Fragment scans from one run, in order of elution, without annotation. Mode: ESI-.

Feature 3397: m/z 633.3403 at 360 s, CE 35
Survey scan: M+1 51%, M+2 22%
strong (>30%): 231.7475 249.2090 321.3369 378.1780 496.0673 575.8040

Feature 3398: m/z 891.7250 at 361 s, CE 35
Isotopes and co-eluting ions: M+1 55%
strong (>30%): 281.2472 297.2413 311.2205 608.1002 845.9240 891.7242
medium (5-30%): 97.8848 97.9650 105.9590 118.0819 119.9271 131.0582 141.1305 146.1763 199.9932 231.1903 266.9932

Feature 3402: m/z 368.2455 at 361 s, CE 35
strong (>30%): 224.0758 296.0967 324.0915
medium (5-30%): 79.9740 104.0463 183.0494 199.0443 266.0130 268.0662

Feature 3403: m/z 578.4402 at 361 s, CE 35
strong (>30%): 92.9813 163.9584 197.2069 281.2469 305.2422 532.4732 535.2130

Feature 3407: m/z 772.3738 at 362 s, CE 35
strong (>30%): 100.9329 158.9745 462.2851 594.3812 726.4781
medium (5-30%): 114.9594 115.9198 185.7931 233.2723 598.4936

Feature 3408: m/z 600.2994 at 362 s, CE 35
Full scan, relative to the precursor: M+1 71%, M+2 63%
strong (>30%): 147.3123 173.4065
medium (5-30%): 93.2236 132.4761 138.0202 147.2761 147.2945 147.3025 147.3216 147.3313 147.3397 158.0158 189.6758

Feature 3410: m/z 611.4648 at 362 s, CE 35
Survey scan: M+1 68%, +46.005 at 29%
strong (>30%): 190.1167 225.1119 262.0575 562.5632 565.3787 611.4660
medium (5-30%): 78.9642 163.8492 245.1926 429.0204

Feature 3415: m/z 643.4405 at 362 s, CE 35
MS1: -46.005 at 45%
strong (>30%): 134.8724 300.2509 451.3769 465.2703 507.3214 597.3680

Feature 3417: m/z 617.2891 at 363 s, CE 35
strong (>30%): 481.2980 571.3478
medium (5-30%): 114.0145 276.7012 315.8760 382.1695 463.2843 480.2944

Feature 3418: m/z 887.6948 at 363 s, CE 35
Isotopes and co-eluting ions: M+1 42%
strong (>30%): 133.9541 154.8100 161.9666 216.1575 281.2469 293.2122 375.0021 549.8877 676.8434 887.6942
medium (5-30%): 103.8893

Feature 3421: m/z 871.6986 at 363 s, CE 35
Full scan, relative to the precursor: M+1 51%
strong (>30%): 871.7000
medium (5-30%): 95.9911 102.1372 122.1053 178.0278 191.0127 214.0498 279.2324 281.2471 295.2255 311.2211 313.9437 513.3135 589.4448 628.7403 751.3762 811.6318 838.5084

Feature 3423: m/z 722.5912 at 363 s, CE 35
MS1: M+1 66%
strong (>30%): 658.5806 676.5917
medium (5-30%): 95.9484 143.0087 171.8708 476.1635 540.7779 598.0572 666.7899

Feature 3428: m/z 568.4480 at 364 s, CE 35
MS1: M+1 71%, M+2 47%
strong (>30%): 89.9510 155.8385 173.9963 210.0005 281.2474 439.9834 462.3467

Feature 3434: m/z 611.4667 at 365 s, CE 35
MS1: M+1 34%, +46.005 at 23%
strong (>30%): 611.4656
medium (5-30%): 112.0182 112.8884 147.9106 163.0769 222.2003 225.1118 243.1235 311.8299

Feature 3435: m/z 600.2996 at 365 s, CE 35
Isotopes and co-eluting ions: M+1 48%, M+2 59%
strong (>30%): 169.9143 185.9135 187.9324 323.1353 464.2729 488.5171 537.0460 554.3684 564.9132

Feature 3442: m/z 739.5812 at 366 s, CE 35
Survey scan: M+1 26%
strong (>30%): 88.0609 124.0781 136.0976 147.8252 153.0111 175.9292 221.7953 225.7856 261.2430 262.7805 268.0457 311.7830 416.7858 454.9218 630.2545 671.2814 690.1931

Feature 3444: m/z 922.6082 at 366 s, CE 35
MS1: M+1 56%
strong (>30%): 876.6028
medium (5-30%): 115.9200 123.9100 138.8252 145.0451 177.8723 182.0875 189.0709 204.9841 294.2381 295.1884 327.9089 391.7467 565.7866

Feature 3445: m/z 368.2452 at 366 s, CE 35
strong (>30%): 224.0759 296.0966 324.0914
medium (5-30%): 65.9117 156.9980 199.0444 248.8163 266.0144 268.0670 314.7368 321.7204 351.6625

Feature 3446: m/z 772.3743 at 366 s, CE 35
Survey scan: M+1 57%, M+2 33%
strong (>30%): 158.9746 462.2847 594.3811 726.4765
medium (5-30%): 96.0611 100.9329 115.9201 169.8424 182.9950 184.1589 228.9662 262.2054 322.2780 508.3459 598.3202 680.2414 739.8969
weak (<5%): 86.0032 93.0923

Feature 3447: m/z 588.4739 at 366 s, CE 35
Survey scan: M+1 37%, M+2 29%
strong (>30%): 108.9074 112.9849 228.0403 260.2523 275.1219 381.2957 588.4720

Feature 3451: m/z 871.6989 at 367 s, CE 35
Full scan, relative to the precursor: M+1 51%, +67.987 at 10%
strong (>30%): 871.6991
medium (5-30%): 94.0706 97.1046 110.1230 152.8879 279.2312 279.2518 281.2466 293.2105 295.2267 311.2226 463.2383 502.4641 589.4451 613.8265

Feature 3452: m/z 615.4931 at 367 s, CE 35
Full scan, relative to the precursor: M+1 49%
strong (>30%): 98.9611 127.9071 166.9118 211.0835 236.8450 250.8432 415.9937 434.3056 466.9601 545.2594

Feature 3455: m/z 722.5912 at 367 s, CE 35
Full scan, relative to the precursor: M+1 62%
strong (>30%): 102.0460 102.9161 140.8376 148.1117 148.9623 237.2229 240.1106 658.5790 676.5917

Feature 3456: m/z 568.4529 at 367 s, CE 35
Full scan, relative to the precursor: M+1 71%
strong (>30%): 173.4016 173.4112 281.2471
medium (5-30%): 115.6155 117.3094 121.4587 125.4876 180.4277 194.3944 253.6775 393.3835 562.4350

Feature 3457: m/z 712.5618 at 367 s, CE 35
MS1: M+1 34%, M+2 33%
strong (>30%): 100.9337 115.9205 158.9756 173.1218 279.2326 412.8790 712.5692
medium (5-30%): 87.0619 123.1639 201.9845 237.9594 380.9369 385.4591 403.4160 422.2212 455.1307 646.5226

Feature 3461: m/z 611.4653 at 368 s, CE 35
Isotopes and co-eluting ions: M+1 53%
strong (>30%): 139.0093 215.8266 234.8687 330.9489 369.6645 391.2326 565.3731 597.2126 611.4662
medium (5-30%): 111.9234

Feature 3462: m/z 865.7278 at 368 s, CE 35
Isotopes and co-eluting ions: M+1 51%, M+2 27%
strong (>30%): 253.2157 533.4549
medium (5-30%): 91.0571 146.1068 153.8720 159.1426 159.1721 189.9972 232.0215 279.2306 355.0406 360.1060 445.6813 819.5804

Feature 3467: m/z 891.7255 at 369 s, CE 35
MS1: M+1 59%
strong (>30%): 279.2310 281.2473 297.2417 712.9673 891.7271
medium (5-30%): 92.9705 107.9326 109.1456 123.9656 216.8819 233.2424 296.0480 311.2214 469.3684 543.6603 602.5364 609.4738 616.2325

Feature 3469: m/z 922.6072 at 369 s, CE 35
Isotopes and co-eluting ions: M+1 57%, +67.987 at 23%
strong (>30%): 876.6012
medium (5-30%): 113.0236 146.0179 282.2141 282.2901 287.1439 297.0900 352.9748 454.7968 534.4897 696.5429 748.8042
weak (<5%): 153.0015 176.9409 195.9503

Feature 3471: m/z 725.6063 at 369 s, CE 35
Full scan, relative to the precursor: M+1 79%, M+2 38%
strong (>30%): 725.6111
medium (5-30%): 162.8977 192.1225 213.0694 260.0934 446.3757 457.3339 498.5821 631.0121 707.5988

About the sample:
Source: Homo sapiens
Mass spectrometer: Obitrap ID-X Tribrid
Clinical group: deceased body donor
Decomposition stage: Skeletonised
Method: HILIC, negative ESI, metabolomics
Time: 872 days post-mortem
Material: tibial bone
Data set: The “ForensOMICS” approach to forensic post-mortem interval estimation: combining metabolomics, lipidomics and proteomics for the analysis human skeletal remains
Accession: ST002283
